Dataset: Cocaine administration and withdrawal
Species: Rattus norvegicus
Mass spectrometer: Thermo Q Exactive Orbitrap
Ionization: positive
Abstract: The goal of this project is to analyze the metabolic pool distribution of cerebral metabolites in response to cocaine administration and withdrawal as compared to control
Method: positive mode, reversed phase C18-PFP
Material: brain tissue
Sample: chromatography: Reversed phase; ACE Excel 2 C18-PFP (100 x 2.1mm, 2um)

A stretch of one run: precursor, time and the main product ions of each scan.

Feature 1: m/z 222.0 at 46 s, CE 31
MZ:204.0, y:100

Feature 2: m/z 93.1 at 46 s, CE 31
MZ:75.2, y:100
MZ:57.1, y:6

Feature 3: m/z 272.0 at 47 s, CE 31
MZ:254.9, y:100
MZ:93.1, y:6

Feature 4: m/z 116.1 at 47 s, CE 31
MZ:70.1, y:100

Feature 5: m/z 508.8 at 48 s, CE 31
MZ:491.3, y:5
MZ:417.0, y:19
MZ:416.2, y:34
MZ:388.4, y:4
MZ:382.1, y:18
MZ:354.5, y:2
MZ:346.6, y:10
MZ:345.8, y:8
MZ:254.9, y:100
MZ:236.9, y:9

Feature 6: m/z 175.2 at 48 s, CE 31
MZ:158.2, y:3
MZ:157.1, y:26
MZ:129.0, y:77
MZ:116.2, y:2
MZ:115.1, y:2
MZ:112.0, y:100
MZ:70.1, y:2

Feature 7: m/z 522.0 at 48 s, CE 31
MZ:504.6, y:6
MZ:486.7, y:100
MZ:485.9, y:17
MZ:342.8, y:5
MZ:324.9, y:61

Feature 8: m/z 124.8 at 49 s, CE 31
MZ:108.1, y:20
MZ:107.1, y:100
MZ:106.1, y:29
MZ:97.1, y:48
MZ:96.2, y:21
MZ:95.3, y:12
MZ:82.2, y:11
MZ:81.2, y:17
MZ:79.0, y:12
MZ:68.1, y:15

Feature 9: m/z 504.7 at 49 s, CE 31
MZ:487.3, y:28
MZ:486.6, y:100
MZ:485.2, y:28
MZ:484.4, y:21
MZ:469.3, y:35
MZ:359.3, y:22
MZ:324.9, y:77
MZ:283.2, y:29
MZ:270.5, y:23
MZ:252.5, y:22

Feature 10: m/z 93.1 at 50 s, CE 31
MZ:75.1, y:100
MZ:57.1, y:8

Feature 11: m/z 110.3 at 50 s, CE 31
MZ:93.1, y:100
MZ:83.3, y:3
MZ:82.1, y:4
MZ:81.1, y:2

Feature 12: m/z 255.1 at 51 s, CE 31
MZ:123.1, y:100

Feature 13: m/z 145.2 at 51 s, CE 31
MZ:127.1, y:70
MZ:103.2, y:5
MZ:99.1, y:10
MZ:86.1, y:6
MZ:85.1, y:100

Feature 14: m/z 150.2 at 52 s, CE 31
MZ:150.1, y:72
MZ:133.1, y:63
MZ:132.0, y:100
MZ:131.1, y:74
MZ:123.2, y:45
MZ:122.2, y:18
MZ:121.1, y:15
MZ:107.1, y:13
MZ:104.3, y:14
MZ:103.3, y:20

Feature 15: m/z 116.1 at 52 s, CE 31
MZ:97.0, y:3
MZ:84.1, y:5
MZ:70.1, y:100

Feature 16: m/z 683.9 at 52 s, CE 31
MZ:666.7, y:16
MZ:665.1, y:11
MZ:648.9, y:18
MZ:648.0, y:24
MZ:607.7, y:22
MZ:557.9, y:7
MZ:486.5, y:100
MZ:475.0, y:22
MZ:429.0, y:48
MZ:341.1, y:12

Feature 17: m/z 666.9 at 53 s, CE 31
MZ:657.8, y:100
MZ:649.4, y:18
MZ:648.6, y:41
MZ:631.1, y:22
MZ:623.6, y:21
MZ:612.7, y:37
MZ:600.1, y:29
MZ:487.4, y:39
MZ:444.5, y:22
MZ:222.5, y:19

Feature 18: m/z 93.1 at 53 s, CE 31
MZ:75.2, y:100
MZ:57.1, y:7

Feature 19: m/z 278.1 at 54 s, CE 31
MZ:260.1, y:100

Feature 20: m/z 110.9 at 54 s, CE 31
MZ:111.2, y:10
MZ:93.0, y:94
MZ:83.1, y:100
MZ:82.5, y:20
MZ:81.6, y:10
MZ:69.2, y:58
MZ:68.2, y:23
MZ:67.1, y:22
MZ:57.0, y:5
MZ:55.0, y:10

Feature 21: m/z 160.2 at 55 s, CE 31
MZ:102.2, y:3
MZ:101.1, y:100
MZ:83.1, y:6
MZ:60.1, y:72

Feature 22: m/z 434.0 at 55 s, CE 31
MZ:416.8, y:100
MZ:416.1, y:19
MZ:414.9, y:3
MZ:353.1, y:6
MZ:324.9, y:28
MZ:255.0, y:37
MZ:254.4, y:6

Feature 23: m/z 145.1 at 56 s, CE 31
MZ:127.1, y:60
MZ:103.2, y:5
MZ:99.1, y:8
MZ:86.1, y:6
MZ:85.1, y:100

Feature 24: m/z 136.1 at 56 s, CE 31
MZ:136.1, y:53
MZ:119.1, y:18
MZ:118.1, y:37
MZ:117.3, y:14
MZ:109.1, y:9
MZ:108.1, y:19
MZ:107.1, y:100
MZ:93.1, y:38
MZ:90.1, y:8
MZ:89.1, y:73

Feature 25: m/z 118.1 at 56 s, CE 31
MZ:72.1, y:100

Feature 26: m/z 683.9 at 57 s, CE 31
MZ:666.8, y:15
MZ:648.5, y:64
MZ:521.8, y:14
MZ:504.9, y:3
MZ:504.0, y:2
MZ:486.7, y:100
MZ:485.8, y:12
MZ:429.1, y:2
MZ:325.1, y:51
MZ:324.4, y:7

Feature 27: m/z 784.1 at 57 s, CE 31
MZ:666.6, y:8
MZ:648.7, y:15
MZ:504.6, y:7
MZ:486.8, y:78
MZ:485.9, y:9
MZ:450.5, y:2
MZ:324.9, y:100
MZ:288.9, y:6
MZ:271.1, y:5

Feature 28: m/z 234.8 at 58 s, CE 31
MZ:216.9, y:10
MZ:179.1, y:3
MZ:118.1, y:100
MZ:72.1, y:4

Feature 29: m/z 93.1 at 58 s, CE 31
MZ:75.1, y:100

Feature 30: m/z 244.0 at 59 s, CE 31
MZ:112.1, y:100
